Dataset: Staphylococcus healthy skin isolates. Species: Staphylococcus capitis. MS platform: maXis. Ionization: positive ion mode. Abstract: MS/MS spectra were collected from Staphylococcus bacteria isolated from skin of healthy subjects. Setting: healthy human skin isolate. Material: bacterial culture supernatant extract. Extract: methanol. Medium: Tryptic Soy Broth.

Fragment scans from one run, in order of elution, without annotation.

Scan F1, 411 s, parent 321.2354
strong (>30%): 321.233
medium (5-30%): 207.172 261.067 318.969 319.225 199.184

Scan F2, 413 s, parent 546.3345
strong (>30%): 487.301 375.170 263.046 488.303 319.111
medium (5-30%): 376.176 431.221 264.055 489.303 471.117

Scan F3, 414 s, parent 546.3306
strong (>30%): 375.166 487.296 263.044 431.226 319.107
medium (5-30%): 376.168 264.062 488.300 319.065 509.283

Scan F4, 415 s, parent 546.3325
strong (>30%): 487.300 375.173
medium (5-30%): 431.233 488.299 263.042 376.164 377.173 263.017 319.106 262.923

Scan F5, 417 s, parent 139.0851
strong (>30%): 139.086
medium (5-30%): 121.072

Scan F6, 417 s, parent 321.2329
strong (>30%): 319.219 284.989 115.086 155.057 233.187 204.055 319.301 319.152

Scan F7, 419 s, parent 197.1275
strong (>30%): 197.125
medium (5-30%): 169.126 152.104 98.998
weak (<5%): 174.128

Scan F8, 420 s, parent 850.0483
strong (>30%): 807.992 808.996
medium (5-30%): 675.975 411.952 247.920 182.964 551.943 264.002 246.901 175.986

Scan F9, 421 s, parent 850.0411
strong (>30%): 808.006 807.974 247.936 212.919 547.192 675.991
medium (5-30%): 809.007 264.018 808.125 807.841

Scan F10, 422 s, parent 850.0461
strong (>30%): 807.998 675.976 850.042 655.963 809.004
medium (5-30%): 247.944 370.925 347.920 808.949 289.946

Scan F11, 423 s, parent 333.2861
strong (>30%): 315.236 313.282 168.871 308.902 331.192 277.133 308.013 218.103 331.135
medium (5-30%): 213.010

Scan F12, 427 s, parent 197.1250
strong (>30%): 197.124
medium (5-30%): 169.132 98.063 153.064 181.104

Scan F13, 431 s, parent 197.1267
strong (>30%): 197.125
medium (5-30%): 170.134 172.911 85.096 180.106 173.966

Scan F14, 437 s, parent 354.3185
strong (>30%): 191.065 86.101 331.305 337.222 193.190 332.279 307.060 314.287 133.091 350.039

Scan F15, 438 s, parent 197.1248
strong (>30%): 159.087 125.119 169.121

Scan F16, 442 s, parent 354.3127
strong (>30%): 331.295 313.286 184.176 147.086 193.164 339.263 350.230 96.087 163.115 209.175

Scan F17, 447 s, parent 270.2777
strong (>30%): 208.961 234.198 242.250 130.059
medium (5-30%): 213.008

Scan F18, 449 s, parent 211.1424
strong (>30%): 211.141
weak (<5%): 154.076

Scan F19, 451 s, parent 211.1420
strong (>30%): 211.141
medium (5-30%): 98.059 165.104 95.090 183.149
weak (<5%): 97.062

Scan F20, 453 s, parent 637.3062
strong (>30%): 581.250 582.252 316.773 304.028 337.017 581.056 581.133 368.218 393.077
medium (5-30%): 546.853

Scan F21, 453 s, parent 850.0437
strong (>30%): 850.043 808.000 809.007 807.871
medium (5-30%): 543.940 374.087 179.072 339.922 675.909 808.784

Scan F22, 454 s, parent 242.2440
strong (>30%): 242.243
medium (5-30%): 225.107 144.088
weak (<5%): 239.971

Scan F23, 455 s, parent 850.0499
strong (>30%): 807.984
medium (5-30%): 321.005 227.079 337.969 452.933 346.795 518.885 655.873 848.289 291.942

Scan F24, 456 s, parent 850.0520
strong (>30%): 807.994
medium (5-30%): 850.050 808.989 236.965 543.951 676.972 316.913 643.274 282.959 247.160

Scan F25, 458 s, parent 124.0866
strong (>30%): 124.084
medium (5-30%): 124.031 124.051

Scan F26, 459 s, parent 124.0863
strong (>30%): 124.085
medium (5-30%): 123.065

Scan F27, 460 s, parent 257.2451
strong (>30%): 194.012 217.866 229.190 80.949 230.142 103.071

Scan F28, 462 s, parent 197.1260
strong (>30%): 197.124
medium (5-30%): 170.135 141.134 169.127
weak (<5%): 134.043

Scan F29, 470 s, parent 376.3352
strong (>30%): 341.304 359.314 267.260
medium (5-30%): 268.262 95.089 97.099 286.279 110.111 342.277 119.082

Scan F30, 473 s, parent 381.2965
strong (>30%): 381.291
medium (5-30%): 109.099 220.102 295.147 303.245
weak (<5%): 365.336

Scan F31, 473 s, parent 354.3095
strong (>30%): 331.303 313.291
medium (5-30%): 349.314 332.323 295.280 131.091

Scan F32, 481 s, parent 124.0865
strong (>30%): 124.087
medium (5-30%): 123.093
weak (<5%): 124.135 124.236

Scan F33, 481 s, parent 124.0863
strong (>30%): 124.086
medium (5-30%): 123.069 124.053 123.093 123.120

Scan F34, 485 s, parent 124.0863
strong (>30%): 124.088
weak (<5%): 76.161

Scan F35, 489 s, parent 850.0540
strong (>30%): 808.002 808.996
medium (5-30%): 850.042 563.964 227.914 359.953 675.985 379.041 846.968 254.967

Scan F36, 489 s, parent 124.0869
strong (>30%): 124.084
medium (5-30%): 123.967 124.018

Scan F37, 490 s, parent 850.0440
strong (>30%): 807.997 850.046
medium (5-30%): 808.997 227.930 319.935 613.329 360.907 675.979 272.934 543.827

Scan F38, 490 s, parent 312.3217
strong (>30%): 312.318
medium (5-30%): 169.089 96.921 270.272 181.139 254.107 259.143 163.105 227.111 195.208

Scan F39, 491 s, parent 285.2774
strong (>30%): 285.275
medium (5-30%): 97.075 97.098 283.208 124.986 261.882 101.056 267.270 111.071
weak (<5%): 283.289

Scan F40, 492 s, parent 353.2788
strong (>30%): 351.244 331.296 117.074 131.090 335.169 313.289
medium (5-30%): 351.186 276.066

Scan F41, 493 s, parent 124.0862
strong (>30%): 124.086 124.067
medium (5-30%): 123.949 123.108

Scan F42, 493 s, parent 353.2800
strong (>30%): 353.283
medium (5-30%): 313.293 351.246 331.294 113.079 239.046 235.123 117.071 351.200 311.264

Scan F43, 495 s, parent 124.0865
strong (>30%): 124.086
medium (5-30%): 123.087 124.033

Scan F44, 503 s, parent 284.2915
strong (>30%): 284.290 247.236 243.133
medium (5-30%): 197.114 142.931

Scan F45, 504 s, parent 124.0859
strong (>30%): 124.086
medium (5-30%): 116.073

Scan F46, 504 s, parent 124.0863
strong (>30%): 124.086 124.036
medium (5-30%): 123.090

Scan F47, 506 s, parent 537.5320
strong (>30%): 282.276 537.527 283.281 299.300
medium (5-30%): 281.290 495.278 207.069 450.404 143.906 283.186

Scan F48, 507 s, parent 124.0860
strong (>30%): 124.088
medium (5-30%): 124.070 124.039
weak (<5%): 124.256

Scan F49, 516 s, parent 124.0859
strong (>30%): 124.086
weak (<5%): 115.957

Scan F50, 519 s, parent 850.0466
strong (>30%): 808.006 850.055
medium (5-30%): 245.935 810.010 563.966 359.946 675.984 270.096 809.006 348.986

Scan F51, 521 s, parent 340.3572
strong (>30%): 80.952 198.225 286.713 338.357 298.303
medium (5-30%): 238.044 338.141

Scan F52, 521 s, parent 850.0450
strong (>30%): 808.000 850.047
medium (5-30%): 808.996 675.977 359.940 493.190 235.132 636.938 319.933 223.164

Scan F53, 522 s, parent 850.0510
strong (>30%): 808.004 850.053
medium (5-30%): 807.914 227.924 431.930 809.014 245.922 347.015 284.889 376.174

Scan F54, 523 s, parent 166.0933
strong (>30%): 120.084 121.079

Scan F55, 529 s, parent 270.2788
strong (>30%): 210.155 234.943 211.099 211.131 213.158 197.068

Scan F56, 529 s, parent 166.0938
strong (>30%): 166.092
medium (5-30%): 124.085 149.059 124.625

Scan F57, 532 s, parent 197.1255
strong (>30%): 197.128
medium (5-30%): 197.067 196.096 197.157

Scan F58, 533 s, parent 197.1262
strong (>30%): 197.125
medium (5-30%): 161.078

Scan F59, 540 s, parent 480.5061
strong (>30%): 480.511
medium (5-30%): 228.224 256.262 284.803 81.040 360.274
weak (<5%): 231.115 311.071 422.030 419.313

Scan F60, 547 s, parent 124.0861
strong (>30%): 124.086
medium (5-30%): 124.059
weak (<5%): 124.252
